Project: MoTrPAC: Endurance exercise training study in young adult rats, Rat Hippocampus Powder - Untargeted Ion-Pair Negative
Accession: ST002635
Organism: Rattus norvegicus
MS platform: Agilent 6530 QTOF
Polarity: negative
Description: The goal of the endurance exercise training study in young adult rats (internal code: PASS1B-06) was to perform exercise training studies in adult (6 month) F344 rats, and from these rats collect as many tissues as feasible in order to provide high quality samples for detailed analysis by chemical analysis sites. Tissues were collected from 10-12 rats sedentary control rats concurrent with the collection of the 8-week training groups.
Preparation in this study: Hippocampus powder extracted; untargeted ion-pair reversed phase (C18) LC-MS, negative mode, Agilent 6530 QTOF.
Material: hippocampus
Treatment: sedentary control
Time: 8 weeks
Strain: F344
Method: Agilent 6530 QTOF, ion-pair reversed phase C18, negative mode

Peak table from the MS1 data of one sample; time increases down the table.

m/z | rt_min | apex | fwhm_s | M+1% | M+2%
425.066 | 6.50 | 1.3e3 | 7 | - | -
341.027 | 6.52 | 1.5e3 | 9 | - | -
453.039 | 6.52 | 1.5e3 | 7 | - | -
389.038 | 6.52 | 1.3e3 | 8 | - | -
459.030 | 6.54 | 1.7e3 | 6 | - | -
771.053 | 6.54 | 1.5e3 | 12 | - | -
359.026 | 6.54 | 1.2e3 | 12 | - | -
229.012 | 6.55 | 2.2e3 | 8 | - | -
511.024 | 6.55 | 2.0e3 | 5 | - | -
793.036 | 6.55 | 1.4e3 | 10 | - | -
891.010 | 6.55 | 1.3e3 | 8 | - | -
831.074 | 6.57 | 2.7e3 | 6 | - | -
289.033 | 6.57 | 2.5e3 | 7 | - | -
571.044 | 6.57 | 2.2e3 | 8 | - | -
328.937 | 6.57 | 1.7e3 | 11 | - | -
401.047 | 6.57 | 1.2e3 | 7 | - | -
525.072 | 6.59 | 5.9e3 | 6 | - | -
541.035 | 6.59 | 5.1e3 | 7 | 23 | -
801.063 | 6.59 | 3.9e3 | 6 | 25 | -
555.085 | 6.59 | 2.8e3 | 5 | - | -
853.056 | 6.59 | 1.7e3 | 4 | - | -
265.042 | 6.59 | 1.7e3 | 9 | - | -
758.970 | 6.59 | 1.7e3 | 8 | - | -
861.083 | 6.59 | 1.7e3 | 7 | - | -
499.015 | 6.59 | 1.6e3 | 9 | - | -
601.055 | 6.59 | 1.6e3 | 8 | - | -
807.082 | 6.59 | 1.5e3 | 5 | - | -
1083.075 | 6.59 | 1.4e3 | 6 | - | -
669.022 | 6.59 | 1.4e3 | 7 | - | -
951.037 | 6.59 | 1.3e3 | 8 | - | -
943.005 | 6.59 | 1.2e3 | 6 | - | -
356.998 | 6.59 | 1.2e3 | 6 | - | -
579.075 | 6.60 | 4.4e3 | 8 | 27 | -
371.036 | 6.60 | 3.7e3 | 9 | - | -
483.048 | 6.60 | 3.2e3 | 7 | - | -
358.948 | 6.60 | 2.8e3 | 8 | - | -
823.045 | 6.60 | 2.8e3 | 7 | - | -
639.010 | 6.60 | 2.4e3 | 9 | - | -
660.993 | 6.60 | 2.2e3 | 6 | - | -
921.023 | 6.60 | 2.2e3 | 5 | - | -
547.053 | 6.60 | 2.0e3 | 8 | - | -
319.043 | 6.60 | 1.8e3 | 9 | - | -
645.029 | 6.60 | 1.4e3 | 7 | - | -
135.030 | 6.60 | 1.3e3 | 14 | - | -
780.950 | 6.60 | 1.3e3 | 7 | - | -
393.019 | 6.60 | 1.3e3 | 8 | - | -
543.096 | 6.62 | 3.1e3 | 6 | - | -
485.094 | 6.62 | 2.4e3 | 6 | - | -
469.005 | 6.62 | 1.2e3 | 13 | - | -
203.082 | 6.64 | 2.5e3 | 7 | - | -
116.929 | 6.64 | 1.8e3 | 10 | - | -
490.993 | 6.64 | 1.5e3 | 8 | - | -
509.086 | 6.64 | 1.4e3 | 4 | - | -
283.067 | 6.64 | 1.2e3 | 7 | - | -
191.020 | 6.65 | 1.6e3 | 6 | - | -
565.030 | 6.65 | 1.3e3 | 5 | - | -
130.945 | 6.65 | 1.2e3 | 8 | - | -
59.015 | 6.67 | 1.8e3 | 18 | - | -
455.080 | 6.67 | 1.6e3 | 8 | - | -
324.087 | 6.67 | 1.3e3 | 15 | - | -
417.020 | 6.67 | 1.2e3 | 10 | - | -
453.019 | 6.69 | 4.9e3 | 7 | - | -
744.990 | 6.69 | 2.3e3 | 4 | - | -
477.015 | 6.69 | 2.2e3 | 9 | - | -
550.996 | 6.69 | 2.2e3 | 6 | - | -
350.979 | 6.69 | 2.1e3 | 4 | - | -
491.051 | 6.69 | 1.9e3 | 8 | - | -
834.994 | 6.69 | 1.8e3 | 9 | - | -
1037.934 | 6.69 | 1.6e3 | 17 | - | -
461.046 | 6.69 | 1.5e3 | 11 | - | -
954.957 | 6.69 | 1.3e3 | 5 | - | -
484.959 | 6.70 | 2.7e3 | 10 | - | -
647.013 | 6.70 | 2.4e3 | 8 | - | -
938.980 | 6.70 | 2.1e3 | 8 | - | -
723.010 | 6.70 | 1.9e3 | 5 | - | -
640.998 | 6.70 | 1.9e3 | 7 | - | -
872.952 | 6.70 | 1.8e3 | 9 | - | -
841.008 | 6.70 | 1.8e3 | 8 | - | -
672.941 | 6.70 | 1.7e3 | 8 | - | -
907.046 | 6.70 | 1.7e3 | 5 | - | -
401.025 | 6.70 | 1.6e3 | 10 | - | -
478.946 | 6.70 | 1.5e3 | 7 | - | -
560.953 | 6.70 | 1.3e3 | 5 | - | -
1028.988 | 6.70 | 1.3e3 | 7 | - | -
754.951 | 6.70 | 1.3e3 | 8 | - | -
819.028 | 6.72 | 4.7e3 | 7 | 24 | -
1013.021 | 6.72 | 3.1e3 | 7 | - | -
713.047 | 6.72 | 2.9e3 | 6 | - | -
917.000 | 6.72 | 2.6e3 | 10 | - | -
1110.992 | 6.72 | 2.5e3 | 7 | - | -
1007.009 | 6.72 | 2.1e3 | 6 | 34 | -
1079.055 | 6.72 | 1.9e3 | 4 | - | -
580.981 | 6.72 | 1.6e3 | 9 | - | -
488.972 | 6.72 | 1.4e3 | 7 | - | -
866.937 | 6.72 | 1.4e3 | 9 | - | -
363.033 | 6.72 | 1.4e3 | 7 | - | -
885.060 | 6.72 | 1.3e3 | 10 | - | -
942.931 | 6.72 | 1.2e3 | 7 | - | -
746.977 | 6.74 | 5.3e3 | 8 | 23 | -
656.974 | 6.74 | 5.0e3 | 9 | - | -
440.990 | 6.74 | 4.5e3 | 7 | - | -
1022.983 | 6.74 | 4.2e3 | 8 | 38 | 29
1179.017 | 6.74 | 3.6e3 | 6 | 40 | 26
1185.036 | 6.74 | 3.4e3 | 5 | 27 | -
1119.000 | 6.74 | 3.4e3 | 8 | - | -
300.048 | 6.74 | 3.3e3 | 9 | - | -
96.970 | 6.74 | 3.1e3 | 15 | - | -
822.971 | 6.74 | 2.9e3 | 8 | - | -
398.940 | 6.74 | 2.5e3 | 8 | - | -
985.023 | 6.74 | 2.5e3 | 6 | - | -
1001.000 | 6.74 | 2.1e3 | 7 | - | -
764.950 | 6.74 | 1.9e3 | 6 | - | -
1051.948 | 6.74 | 1.8e3 | 15 | - | -
1163.050 | 6.74 | 1.7e3 | 4 | - | -
768.959 | 6.74 | 1.6e3 | 7 | - | -
838.070 | 6.74 | 1.5e3 | 4 | - | -
268.980 | 6.74 | 1.4e3 | 8 | - | -
560.001 | 6.74 | 1.4e3 | 10 | - | -
668.930 | 6.74 | 1.3e3 | 5 | - | -
1196.992 | 6.74 | 1.2e3 | 4 | - | -
918.992 | 6.75 | 6.2e3 | 6 | 25 | 15
1112.986 | 6.75 | 5.5e3 | 7 | 25 | 20
1075.036 | 6.75 | 5.0e3 | 6 | - | -
1016.966 | 6.75 | 4.5e3 | 7 | 35 | -
1069.021 | 6.75 | 4.0e3 | 6 | 30 | -
570.954 | 6.75 | 3.5e3 | 7 | - | -
752.993 | 6.75 | 3.2e3 | 5 | 32 | -
1194.993 | 6.75 | 3.1e3 | 6 | - | -
1038.947 | 6.75 | 3.1e3 | 10 | - | -
742.966 | 6.75 | 2.8e3 | 5 | - | -
844.954 | 6.75 | 2.8e3 | 8 | - | -
1108.976 | 6.75 | 2.6e3 | 5 | 44 | -
1188.981 | 6.75 | 2.5e3 | 6 | - | -
1130.959 | 6.75 | 2.4e3 | 5 | 39 | 49
666.057 | 6.75 | 2.4e3 | 6 | - | -
574.964 | 6.75 | 2.3e3 | 8 | 32 | -
994.984 | 6.75 | 2.2e3 | 5 | - | -
470.999 | 6.75 | 2.0e3 | 8 | - | -
1104.983 | 6.75 | 1.9e3 | 8 | 62 | -
914.979 | 6.75 | 1.9e3 | 7 | - | -
936.963 | 6.75 | 1.8e3 | 7 | - | -
570.282 | 6.75 | 1.5e3 | 6 | - | -
1120.963 | 6.75 | 1.4e3 | 6 | - | -
494.046 | 6.75 | 1.3e3 | 7 | - | -
813.009 | 6.75 | 1.2e3 | 7 | - | -
744.976 | 6.77 | 1.4e3 | 4 | - | -
592.936 | 6.77 | 1.2e3 | 8 | - | -
386.984 | 6.79 | 3.8e3 | 8 | - | -
850.970 | 6.79 | 3.1e3 | 9 | - | -
940.975 | 6.79 | 2.7e3 | 9 | - | -
350.977 | 6.79 | 2.6e3 | 4 | - | -
1134.965 | 6.79 | 2.2e3 | 8 | - | -
946.986 | 6.79 | 2.2e3 | 9 | - | -
650.959 | 6.79 | 2.1e3 | 8 | - | -
926.007 | 6.79 | 1.8e3 | 6 | - | -
341.004 | 6.79 | 1.6e3 | 7 | - | -
1136.934 | 6.79 | 1.3e3 | 8 | - | -
1044.963 | 6.80 | 2.1e3 | 9 | - | -
948.949 | 6.80 | 2.0e3 | 8 | - | -
981.019 | 6.82 | 5.6e3 | 92 | 30 | -
270.932 | 6.82 | 5.1e3 | 8 | - | -
688.054 | 6.82 | 3.3e3 | 5 | - | -
770.061 | 6.82 | 3.3e3 | 4 | 50 | -
411.079 | 6.82 | 3.0e3 | 4 | - | -
1054.059 | 6.82 | 2.3e3 | 3 | - | -
1076.041 | 6.82 | 2.2e3 | 7 | - | -
103.041 | 6.82 | 2.0e3 | 7 | - | -
868.085 | 6.82 | 1.7e3 | 6 | - | -
330.975 | 6.82 | 1.4e3 | 7 | - | -
1032.073 | 6.82 | 1.3e3 | 7 | - | -
522.054 | 6.84 | 6.3e3 | 4 | - | -
598.048 | 6.84 | 6.1e3 | 5 | 25 | -
694.067 | 6.84 | 5.6e3 | 4 | - | -
516.040 | 6.84 | 5.0e3 | 4 | - | -
1173.164 | 6.84 | 4.7e3 | 4 | 94 | -
1017.119 | 6.84 | 4.6e3 | 3 | - | -
995.138 | 6.84 | 3.8e3 | 4 | 59 | -
1039.101 | 6.84 | 3.1e3 | 6 | - | -
1196.149 | 6.84 | 2.8e3 | 4 | - | -
1024.134 | 6.84 | 2.3e3 | 4 | - | -
588.086 | 6.84 | 2.2e3 | 4 | - | -
921.096 | 6.84 | 1.9e3 | 7 | - | -
534.011 | 6.84 | 1.9e3 | 4 | - | -
169.017 | 6.84 | 1.7e3 | 5 | - | -
1190.137 | 6.84 | 1.6e3 | 8 | - | -
965.064 | 6.84 | 1.5e3 | 5 | - | -
1168.154 | 6.84 | 1.3e3 | 8 | - | -
1158.203 | 6.85 | 5.3e3 | 4 | - | -
749.087 | 6.85 | 4.6e3 | 8 | - | -
905.132 | 6.85 | 4.1e3 | 6 | 35 | -
1130.203 | 6.85 | 3.6e3 | 6 | 56 | 25
851.118 | 6.85 | 3.2e3 | 4 | - | -
1170.159 | 6.85 | 3.1e3 | 6 | 75 | -
1084.168 | 6.85 | 3.0e3 | 5 | - | -
1114.237 | 6.85 | 2.9e3 | 6 | 102 | 51
841.095 | 6.85 | 2.8e3 | 6 | - | -
580.121 | 6.85 | 2.7e3 | 5 | - | -
1160.198 | 6.85 | 2.6e3 | 5 | - | -
454.089 | 6.85 | 2.5e3 | 4 | - | -
679.106 | 6.85 | 2.5e3 | 5 | - | -
1059.180 | 6.85 | 2.2e3 | 8 | - | -
1192.140 | 6.85 | 2.1e3 | 8 | - | -
1056.172 | 6.85 | 2.0e3 | 4 | - | -
410.062 | 6.85 | 2.0e3 | 8 | - | -
350.041 | 6.85 | 1.8e3 | 5 | - | -
486.048 | 6.85 | 1.7e3 | 8 | - | -
756.105 | 6.85 | 1.6e3 | 8 | - | -
895.172 | 6.85 | 1.5e3 | 11 | - | -
843.093 | 6.85 | 1.5e3 | 8 | - | -
767.058 | 6.85 | 1.5e3 | 5 | - | -
693.059 | 6.85 | 1.4e3 | 6 | - | -
1190.261 | 6.85 | 1.4e3 | 6 | 88 | -
1020.125 | 6.85 | 1.4e3 | 6 | - | -
1193.750 | 6.85 | 1.4e3 | 4 | - | -
757.100 | 6.85 | 1.3e3 | 8 | - | -
1194.137 | 6.85 | 1.3e3 | 6 | - | -
853.081 | 6.85 | 1.3e3 | 7 | - | -
1092.253 | 6.85 | 1.2e3 | 5 | 169 | -
986.188 | 6.87 | 5.5e3 | 6 | 44 | 37
325.991 | 6.87 | 4.7e3 | 7 | - | -
1159.791 | 6.87 | 4.3e3 | 5 | 78 | -
1170.783 | 6.87 | 3.9e3 | 5 | 80 | -
666.077 | 6.87 | 3.1e3 | 6 | - | -
1181.773 | 6.87 | 2.6e3 | 4 | 82 | -
691.062 | 6.87 | 2.0e3 | 7 | - | -
739.041 | 6.87 | 1.8e3 | 6 | - | -
228.099 | 6.87 | 1.6e3 | 8 | - | -
1103.749 | 6.87 | 1.5e3 | 5 | 85 | -
1096.119 | 6.87 | 1.5e3 | 9 | 74 | -
738.042 | 6.87 | 1.4e3 | 4 | - | -
1073.786 | 6.89 | 4.2e3 | 5 | 98 | -
1084.777 | 6.89 | 4.1e3 | 5 | 79 | -
1037.198 | 6.89 | 4.0e3 | 8 | 47 | 29
1122.772 | 6.89 | 3.8e3 | 5 | 76 | -
1133.764 | 6.89 | 3.7e3 | 5 | 101 | -
288.067 | 6.89 | 2.3e3 | 8 | - | -
667.081 | 6.89 | 2.3e3 | 7 | - | -
254.078 | 6.89 | 2.2e3 | 7 | - | -
1095.768 | 6.89 | 2.1e3 | 4 | 77 | -
324.088 | 6.89 | 2.1e3 | 11 | - | -
160.008 | 6.89 | 1.9e3 | 8 | - | -
520.095 | 6.89 | 1.6e3 | 6 | - | -
740.043 | 6.89 | 1.4e3 | 9 | - | -
476.076 | 6.90 | 5.8e3 | 10 | 19 | -
755.102 | 6.90 | 4.8e3 | 9 | - | -
1040.202 | 6.90 | 4.5e3 | 6 | 43 | 31
741.039 | 6.90 | 3.1e3 | 6 | - | -
128.036 | 6.90 | 2.9e3 | 5 | - | -
143.047 | 6.90 | 2.9e3 | 8 | - | -
129.021 | 6.90 | 2.6e3 | 5 | - | -
920.243 | 6.90 | 2.4e3 | 5 | - | -
361.997 | 6.90 | 2.3e3 | 10 | - | -
805.138 | 6.90 | 2.0e3 | 8 | - | -
1152.749 | 6.90 | 1.9e3 | 6 | - | -
735.059 | 6.90 | 1.7e3 | 5 | - | -
508.102 | 6.90 | 1.7e3 | 10 | - | -
1190.753 | 6.90 | 1.7e3 | 6 | - | -
1179.269 | 6.90 | 1.4e3 | 4 | - | -
747.134 | 6.92 | 5.3e3 | 6 | 35 | -
1098.180 | 6.92 | 4.2e3 | 6 | 38 | 30
730.113 | 6.92 | 3.6e3 | 11 | 48 | -
1070.182 | 6.92 | 2.4e3 | 7 | - | -
1141.275 | 6.92 | 2.3e3 | 4 | 102 | -
1055.222 | 6.92 | 1.5e3 | 5 | - | -
495.083 | 6.92 | 1.3e3 | 7 | - | -
867.092 | 6.94 | 4.7e3 | 6 | 36 | -
456.018 | 6.94 | 4.0e3 | 8 | - | -
1092.166 | 6.94 | 3.4e3 | 5 | 48 | 35
785.083 | 6.94 | 3.2e3 | 6 | - | -
941.129 | 6.94 | 2.9e3 | 7 | 46 | -
936.195 | 6.94 | 2.9e3 | 4 | - | -
612.065 | 6.94 | 2.4e3 | 7 | - | -
791.097 | 6.94 | 2.2e3 | 6 | - | -
1188.194 | 6.94 | 2.0e3 | 4 | 63 | -
560.011 | 6.94 | 1.9e3 | 7 | - | -
957.095 | 6.94 | 1.8e3 | 5 | - | -
314.065 | 6.94 | 1.8e3 | 6 | - | -
621.147 | 6.94 | 1.7e3 | 8 | - | -
861.076 | 6.94 | 1.7e3 | 10 | - | -
585.982 | 6.94 | 1.7e3 | 5 | - | -
1114.145 | 6.94 | 1.7e3 | 6 | - | -
1132.120 | 6.94 | 1.7e3 | 4 | - | -
498.057 | 6.94 | 1.7e3 | 9 | - | -
1134.116 | 6.94 | 1.4e3 | 4 | - | -
475.985 | 6.94 | 1.4e3 | 5 | - | -
1110.135 | 6.94 | 1.3e3 | 5 | - | -
979.084 | 6.94 | 1.3e3 | 5 | - | -
607.963 | 6.94 | 1.2e3 | 8 | - | -
568.009 | 6.95 | 6.0e3 | 8 | - | -
897.075 | 6.95 | 5.8e3 | 5 | 29 | 17
462.033 | 6.95 | 5.5e3 | 9 | - | -
1015.084 | 6.95 | 4.0e3 | 5 | - | -
538.027 | 6.95 | 3.1e3 | 7 | - | -
903.091 | 6.95 | 3.1e3 | 6 | - | -
875.089 | 6.95 | 2.7e3 | 6 | - | -
1031.048 | 6.95 | 2.5e3 | 5 | - | -
919.057 | 6.95 | 2.3e3 | 4 | - | -
1001.065 | 6.95 | 2.1e3 | 5 | - | -
473.986 | 6.95 | 2.1e3 | 8 | - | -
791.993 | 6.95 | 2.0e3 | 5 | - | -
1009.067 | 6.95 | 2.0e3 | 5 | - | -
746.038 | 6.95 | 1.8e3 | 6 | - | -
963.111 | 6.95 | 1.7e3 | 8 | - | -
995.050 | 6.95 | 1.6e3 | 4 | - | -
1040.036 | 6.95 | 1.5e3 | 36 | - | -
634.045 | 6.95 | 1.5e3 | 8 | - | -
803.054 | 6.95 | 1.4e3 | 6 | - | -
937.031 | 6.95 | 1.4e3 | 7 | - | -
798.014 | 6.95 | 1.3e3 | 7 | - | -
915.049 | 6.95 | 1.3e3 | 6 | - | -
552.043 | 6.97 | 5.1e3 | 7 | 28 | -
448.113 | 6.97 | 3.9e3 | 5 | - | -
819.993 | 6.97 | 3.8e3 | 6 | - | -
680.001 | 6.97 | 3.5e3 | 6 | - | -
210.911 | 6.97 | 3.3e3 | 12 | - | -
813.974 | 6.97 | 3.1e3 | 6 | - | -
701.985 | 6.97 | 3.1e3 | 6 | - | -
589.992 | 6.97 | 3.0e3 | 6 | - | -
629.115 | 6.97 | 3.0e3 | 7 | - | -
288.120 | 6.97 | 2.4e3 | 6 | - | -
753.180 | 6.97 | 2.1e3 | 6 | - | -
316.097 | 6.97 | 1.9e3 | 8 | - | -
1149.060 | 6.97 | 1.7e3 | 4 | - | -
783.994 | 6.97 | 1.5e3 | 4 | - | -
695.091 | 6.97 | 1.4e3 | 4 | - | -
1143.045 | 6.97 | 1.4e3 | 4 | - | -
880.010 | 6.97 | 1.4e3 | 6 | - | -
356.953 | 6.99 | 5.9e3 | 7 | - | -
596.903 | 6.99 | 4.5e3 | 6 | - | -
222.978 | 6.99 | 3.5e3 | 6 | - | -
730.877 | 6.99 | 3.2e3 | 8 | - | -
947.948 | 6.99 | 2.5e3 | 6 | - | -
672.001 | 6.99 | 2.5e3 | 8 | - | -
708.002 | 6.99 | 2.4e3 | 6 | - | -
304.982 | 6.99 | 2.2e3 | 8 | - | -
835.959 | 6.99 | 2.0e3 | 5 | - | -
416.973 | 6.99 | 2.0e3 | 7 | - | -
805.977 | 6.99 | 1.9e3 | 9 | - | -
596.010 | 6.99 | 1.7e3 | 10 | - | -
364.917 | 6.99 | 1.6e3 | 10 | - | -
917.973 | 6.99 | 1.6e3 | 4 | - | -
719.955 | 6.99 | 1.5e3 | 5 | - | -
636.858 | 6.99 | 1.4e3 | 5 | - | -
969.930 | 6.99 | 1.2e3 | 6 | - | -
1081.919 | 6.99 | 1.2e3 | 6 | - | -
656.921 | 6.99 | 1.2e3 | 5 | - | -
446.097 | 7.00 | 5.9e3 | 9 | 19 | -
490.928 | 7.00 | 5.6e3 | 6 | - | -
110.986 | 7.00 | 5.1e3 | 11 | - | -
536.095 | 7.00 | 4.4e3 | 11 | 30 | -
618.884 | 7.00 | 3.1e3 | 7 | - | -
212.934 | 7.00 | 2.4e3 | 4 | - | -
372.917 | 7.00 | 2.4e3 | 9 | - | -
178.884 | 7.00 | 2.1e3 | 9 | - | -
864.852 | 7.00 | 1.8e3 | 7 | - | -
502.881 | 7.00 | 1.6e3 | 6 | - | -
640.869 | 7.00 | 1.5e3 | 6 | - | -
468.944 | 7.00 | 1.3e3 | 5 | - | -
752.859 | 7.00 | 1.3e3 | 6 | - | -
658.838 | 7.00 | 1.3e3 | 6 | - | -
378.934 | 7.02 | 4.3e3 | 7 | - | -
78.960 | 7.02 | 3.7e3 | 12 | - | -
624.903 | 7.02 | 2.5e3 | 8 | - | -
512.910 | 7.02 | 2.3e3 | 7 | - | -
350.108 | 7.02 | 2.0e3 | 5 | - | -
716.861 | 7.02 | 1.6e3 | 6 | - | -
524.866 | 7.02 | 1.5e3 | 6 | - | -
886.832 | 7.02 | 1.3e3 | 5 | - | -
604.871 | 7.02 | 1.2e3 | 4 | - | -
998.824 | 7.02 | 1.2e3 | 5 | - | -
506.895 | 7.04 | 2.9e3 | 7 | - | -
474.980 | 7.04 | 2.1e3 | 9 | - | -
736.900 | 7.04 | 1.4e3 | 8 | - | -
550.950 | 7.04 | 1.3e3 | 7 | - | -
492.876 | 7.04 | 1.2e3 | 7 | - | -
341.002 | 7.05 | 2.0e3 | 10 | - | -
362.988 | 7.05 | 2.0e3 | 8 | - | -
496.960 | 7.05 | 2.0e3 | 8 | - | -
608.953 | 7.05 | 1.5e3 | 7 | - | -
342.933 | 7.05 | 1.5e3 | 6 | - | -
610.888 | 7.05 | 1.3e3 | 6 | - | -
957.969 | 7.05 | 1.3e3 | 13 | - | -
229.012 | 7.07 | 4.9e3 | 13 | - | -
558.077 | 7.07 | 1.4e3 | 12 | - | -
459.031 | 7.08 | 1.4e3 | 11 | - | -
480.982 | 7.10 | 1.4e3 | 6 | - | -
536.964 | 7.10 | 1.3e3 | 7 | - | -
672.259 | 7.12 | 2.2e3 | 5 | - | -
347.103 | 7.13 | 4.2e3 | 6 | 20 | -
1032.193 | 7.13 | 2.1e3 | 4 | - | -
928.120 | 7.13 | 1.8e3 | 4 | - | -
991.168 | 7.13 | 1.3e3 | 10 | - | -
372.959 | 7.13 | 1.3e3 | 11 | - | -
1010.210 | 7.15 | 5.6e3 | 5 | 32 | -
914.101 | 7.15 | 2.6e3 | 9 | 49 | -
894.053 | 7.15 | 1.8e3 | 10 | - | -
930.054 | 7.15 | 1.3e3 | 4 | - | -
916.035 | 7.15 | 1.3e3 | 10 | - | -
906.135 | 7.17 | 5.2e3 | 6 | 26 | -
1064.619 | 7.17 | 2.4e3 | 8 | - | -
